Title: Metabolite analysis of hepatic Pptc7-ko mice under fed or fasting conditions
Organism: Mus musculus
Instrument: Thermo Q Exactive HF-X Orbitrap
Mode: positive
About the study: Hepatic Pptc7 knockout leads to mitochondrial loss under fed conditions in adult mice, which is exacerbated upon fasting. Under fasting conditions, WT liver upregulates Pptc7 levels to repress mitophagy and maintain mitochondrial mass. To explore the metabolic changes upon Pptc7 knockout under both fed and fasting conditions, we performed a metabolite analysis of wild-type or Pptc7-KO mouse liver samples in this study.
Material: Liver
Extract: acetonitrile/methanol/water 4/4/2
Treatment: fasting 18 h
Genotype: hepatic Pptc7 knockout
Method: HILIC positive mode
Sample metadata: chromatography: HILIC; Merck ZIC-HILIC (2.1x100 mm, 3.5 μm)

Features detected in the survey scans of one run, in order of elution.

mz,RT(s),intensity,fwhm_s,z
288.2532,1337,2.9e6,55,1
415.2112,1337,2.2e6,62,1
432.2380,1337,8.7e5,63,-
727.4655,1337,4.7e5,66,-
528.2706,1337,3.0e5,39,-
118.0865,1338,1.9e6,66,-
126.0221,1338,1.5e6,48,-
398.2413,1338,1.4e6,62,-
115.0869,1338,6.3e5,23,-
132.1020,1340,3.4e5,55,-
90.0555,1340,3.4e5,57,-
138.1277,1343,2.5e6,60,-
207.1240,1343,4.0e5,58,-
194.0846,1347,4.3e5,71,-
776.5123,1348,1.2e6,49,1
799.5112,1348,4.8e5,48,-
482.4052,1348,3.8e5,64,-
104.0710,1348,3.3e5,56,-
272.2582,1348,3.0e5,59,-
158.0964,1349,2.8e5,50,-
111.0920,1351,5.9e5,110,-
90.0919,1352,5.8e5,38,-
120.9665,1354,9.3e5,13,-
86.0970,1354,9.0e5,28,-
122.0966,1356,5.4e5,55,-
136.0482,1356,1.1e6,27,-
115.0868,1356,8.6e5,43,-
143.0815,1360,4.2e5,71,-
526.4313,1361,3.4e5,64,-
129.1023,1361,3.4e5,163,-
147.0764,1362,6.4e5,52,-
270.2426,1363,4.8e5,48,1
798.5080,1364,8.6e5,49,-
750.5225,1364,3.7e5,54,1
695.4991,1364,2.7e5,41,-
130.0864,1364,2.5e5,54,-
164.9673,1367,3.7e5,53,-
570.4575,1367,2.5e5,63,-
447.8770,1368,3.8e5,15,-
309.8696,1368,3.6e5,54,-
104.1074,1368,1.1e6,12,-
181.0284,1368,8.8e5,44,-
378.8733,1368,5.8e5,36,-
230.1399,1368,4.0e5,55,-
394.8474,1368,2.8e5,57,-
136.9402,1369,7.2e5,37,-
141.9128,1369,2.4e5,52,-
723.5111,1370,3.2e5,20,-
224.8922,1371,3.7e5,53,-
118.1229,1371,2.8e5,266,-
144.9821,1372,2.2e6,46,-
139.9147,1372,1.5e6,53,-
120.9664,1372,1.1e6,24,-
86.0970,1372,8.9e5,24,-
190.0198,1372,3.7e5,57,-
123.9409,1375,2.3e6,54,-
104.1074,1375,1.0e6,7,-
126.0221,1375,8.3e5,6,-
165.0509,1375,5.9e5,28,1
192.9444,1376,1.4e6,41,-
208.9183,1376,1.1e6,57,-
293.8957,1376,8.9e5,57,-
205.9438,1376,3.9e5,57,-
199.0011,1376,3.1e5,28,-
463.8510,1376,3.0e5,25,-
721.5067,1377,1.9e6,66,1
277.9218,1377,1.2e6,18,-
199.9990,1377,1.2e6,17,-
146.9803,1377,9.7e5,47,-
362.8993,1377,8.4e5,15,-
233.9708,1377,5.2e5,21,-
694.4957,1377,5.1e5,60,-
438.3788,1377,3.0e5,63,-
770.4130,1377,2.7e5,54,1
101.0713,1381,3.3e6,3,-
112.0872,1381,1.1e6,6,-
165.1134,1381,5.4e5,62,-
128.0819,1381,2.9e5,4,-
96.0561,1381,2.1e6,2,1
194.1161,1381,8.1e5,4,-
153.0895,1382,2.7e6,7,1
166.0974,1382,2.6e6,7,1
109.0763,1382,1.5e6,8,1
197.1032,1382,1.1e6,6,1
133.0634,1382,8.3e5,2,-
141.0658,1382,7.8e5,6,-
80.0501,1382,7.5e5,13,-
97.0527,1382,4.9e5,4,-
239.1137,1382,4.5e5,9,-
192.1004,1382,3.5e5,6,-
139.0865,1382,2.8e5,8,-
211.1187,1382,2.8e5,7,-
188.1055,1382,2.5e5,7,-
97.0765,1382,2.6e6,6,-
120.0558,1382,1.8e6,3,-
74.0607,1382,1.4e6,7,-
71.0610,1382,1.2e6,7,-
175.0976,1382,8.6e5,12,-
177.1133,1382,4.2e5,9,-
165.0897,1382,3.9e5,6,-
70.0657,1382,2.9e5,4,-
121.0636,1383,2.2e6,17,-
100.0635,1383,1.3e6,6,-
72.0450,1383,1.2e6,10,-
152.0818,1383,8.3e5,10,-
154.0974,1383,6.5e5,10,-
127.0867,1383,4.8e5,9,-
82.0423,1383,4.8e5,4,-
191.0926,1383,4.5e5,11,-
116.0709,1383,4.2e5,70,-
177.0768,1383,2.7e5,21,-
178.0847,1383,2.5e5,8,-
137.0821,1384,2.8e6,11,1
148.0868,1384,1.9e6,12,-
138.0660,1384,1.4e6,29,-
139.0977,1384,5.0e5,9,-
109.0718,1384,2.6e5,10,-
105.0451,1384,1.7e6,6,-
144.0655,1384,1.7e6,23,-
174.0899,1384,1.4e6,13,-
189.1134,1384,1.1e6,10,1
200.0929,1384,9.6e5,9,-
268.1036,1384,6.2e5,19,-
159.0665,1384,5.4e5,12,-
124.0632,1384,4.2e5,8,-
243.1351,1385,1.1e6,14,-
126.0663,1385,9.2e5,20,-
220.1191,1385,7.4e5,9,1
262.1296,1385,6.7e5,10,-
196.1192,1385,5.5e5,12,-
177.1025,1385,2.9e5,11,-
166.0849,1385,2.7e5,14,-
79.0296,1385,7.4e5,5,-
102.0553,1385,4.8e5,16,-
125.0822,1386,2.7e6,11,-
108.0685,1386,2.6e6,19,-
168.0959,1386,1.1e6,17,-
114.0917,1386,3.8e5,23,-
106.0528,1386,2.7e5,7,-
100.0397,1387,1.0e6,8,-
133.0634,1387,1.0e6,8,-
82.0423,1387,5.7e5,13,-
124.0592,1387,2.5e5,15,-
74.0607,1387,1.2e6,10,-
76.0399,1387,5.6e5,28,-
183.0875,1387,4.0e5,10,-
98.0082,1387,3.8e5,7,-
97.0765,1388,1.9e6,4,-
112.0508,1388,1.9e6,6,-
138.1024,1388,1.3e6,20,1
98.0606,1388,3.9e5,12,-
130.0499,1389,2.2e6,69,-
97.0639,1389,2.0e6,12,-
106.0529,1389,2.7e5,7,-
190.1086,1389,1.2e6,16,-
129.0660,1389,1.2e6,22,-
111.0668,1389,8.2e5,17,-
279.1588,1389,7.8e5,23,-
69.0454,1389,5.8e5,16,-
168.0896,1389,2.9e5,15,-
139.0501,1389,2.5e5,11,-
79.0422,1390,7.0e5,14,-
113.0347,1390,2.7e5,9,-
147.0790,1391,2.6e6,18,-
100.0397,1391,1.4e6,3,-
111.0555,1391,6.1e5,29,-
166.0610,1391,3.8e5,21,-
126.0789,1391,2.5e5,15,-
126.0937,1393,8.3e5,7,-
181.1082,1393,7.8e5,19,-
92.0374,1394,2.1e6,8,-
79.0296,1394,1.5e6,8,-
113.0666,1394,2.4e5,6,-
108.0560,1394,1.5e6,23,-
147.0663,1394,4.8e5,3,-
173.0820,1394,4.1e5,19,-
188.0928,1394,3.1e5,7,-
122.9924,1395,4.3e5,5,-
100.0397,1396,2.1e6,5,-
126.0937,1396,1.1e6,6,-
152.0455,1396,6.7e5,15,-
152.1056,1396,6.6e5,11,-
391.2839,1396,5.2e5,17,-
193.1083,1396,3.4e5,23,-
136.0504,1396,2.9e5,29,-
148.0824,1396,2.6e5,16,-
124.4263,1397,1.2e6,6,-
123.7491,1397,1.2e6,2,-
151.0978,1397,9.8e5,24,-
221.1031,1397,5.1e5,20,-
109.0399,1397,2.8e5,38,-
156.0767,1398,2.2e6,19,1
165.0770,1398,1.7e6,17,-
101.0350,1398,3.9e5,17,-
195.1239,1398,3.4e5,9,-
123.9968,1398,3.0e6,3,-
122.9903,1398,1.7e6,2,-
82.0046,1398,4.4e5,3,-
83.0245,1398,4.3e5,18,-
148.0743,1398,3.8e5,4,-
